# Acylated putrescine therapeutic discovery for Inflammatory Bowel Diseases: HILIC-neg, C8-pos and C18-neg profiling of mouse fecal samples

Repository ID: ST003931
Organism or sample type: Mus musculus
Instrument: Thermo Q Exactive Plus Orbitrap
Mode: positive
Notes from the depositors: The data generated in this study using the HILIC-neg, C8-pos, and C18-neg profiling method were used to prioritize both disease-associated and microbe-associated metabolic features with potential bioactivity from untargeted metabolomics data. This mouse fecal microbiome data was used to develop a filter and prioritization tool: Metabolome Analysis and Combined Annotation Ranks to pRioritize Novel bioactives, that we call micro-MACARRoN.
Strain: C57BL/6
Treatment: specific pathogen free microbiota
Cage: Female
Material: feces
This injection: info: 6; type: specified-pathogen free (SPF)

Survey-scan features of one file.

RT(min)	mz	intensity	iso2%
3.43	565.396	3.2e5	-
3.44	561.327	1.0e6	-
3.44	651.229	4.3e5	-
3.44	520.270	3.2e5	-
3.44	456.282	1.1e6	-
3.44	583.310	4.3e5	-
3.44	542.251	3.7e5	-
3.45	403.230	1.2e6	-
3.45	450.284	7.8e5	-
3.46	531.310	9.1e5	-
3.46	511.256	8.5e5	-
3.46	553.338	7.1e5	-
3.46	604.389	4.7e5	-
3.46	432.332	3.6e5	-
3.46	426.284	3.4e5	-
3.46	438.284	1.8e6	-
3.46	252.157	1.0e6	-
3.46	500.308	4.5e5	-
3.47	621.362	1.7e6	-
3.47	567.281	5.2e5	-
3.47	671.325	3.1e5	-
3.48	539.285	1.6e6	-
3.48	565.263	1.1e6	-
3.48	525.270	7.0e5	-
3.48	230.175	6.2e5	-
3.48	651.359	1.2e6	-
3.48	488.239	7.7e5	-
3.48	673.341	5.4e5	-
3.48	510.221	3.4e5	-
3.48	1031.590	6.3e5	25
3.48	554.245	6.1e5	-
3.48	397.256	3.3e5	-
3.48	436.269	3.1e5	-
3.49	410.220	7.7e5	-
3.49	555.281	7.3e5	-
3.49	497.305	4.4e5	-
3.49	449.326	3.9e5	-
3.49	577.263	3.8e5	-
3.49	560.262	6.8e5	-
3.50	428.210	8.2e5	-
3.50	314.232	3.5e5	-
3.51	464.284	6.8e5	-
3.51	268.188	4.6e5	-
3.52	400.269	4.4e5	-
3.52	538.302	7.3e5	-
3.52	458.347	3.6e5	-
3.52	362.217	3.6e5	-
3.54	543.279	3.6e5	-
3.54	501.269	3.9e5	-
3.54	279.093	3.2e5	-
3.55	574.379	1.5e6	9
3.55	496.304	5.5e5	-
3.55	557.295	3.8e5	-
3.55	645.313	3.0e5	-
3.56	618.405	9.6e5	-
3.56	246.242	6.9e5	-
3.56	381.311	5.7e5	-
3.56	232.191	3.5e5	-
3.56	549.376	3.0e5	-
3.57	470.296	9.9e5	-
3.57	466.237	9.5e5	-
3.57	535.305	8.6e5	-
3.57	633.349	5.7e5	-
3.57	488.219	4.7e5	-
3.57	298.199	4.4e5	-
3.57	589.320	4.4e5	-
3.57	484.363	7.2e5	-
3.57	603.302	5.4e5	-
3.57	662.432	5.1e5	-
3.57	402.284	4.5e5	-
3.58	545.333	4.3e5	-
3.58	413.305	8.1e5	-
3.58	431.315	6.6e5	-
3.59	514.322	1.0e6	-
3.59	489.320	4.6e5	-
3.59	536.304	3.7e5	-
3.59	679.404	6.8e5	-
3.59	662.375	5.2e5	-
3.59	392.210	4.4e5	-
3.60	439.290	1.6e6	-
3.60	386.253	1.1e6	-
3.60	422.256	6.7e5	-
3.60	495.259	4.0e5	-
3.60	558.348	2.9e5	-
3.60	498.324	4.1e5	-
3.60	413.240	3.6e5	-
3.60	511.233	4.1e5	-
3.60	515.282	3.8e5	-
3.60	393.274	3.5e5	-
3.61	369.225	1.5e6	-
3.61	410.289	8.0e5	-
3.61	359.269	5.3e5	-
3.61	347.242	5.2e5	-
3.61	455.225	3.3e5	-
3.61	547.360	3.3e5	-
3.61	378.263	3.6e5	-
3.62	509.356	5.5e5	-
3.62	311.221	5.1e5	-
3.62	256.190	3.0e5	-
3.62	517.330	4.2e5	-
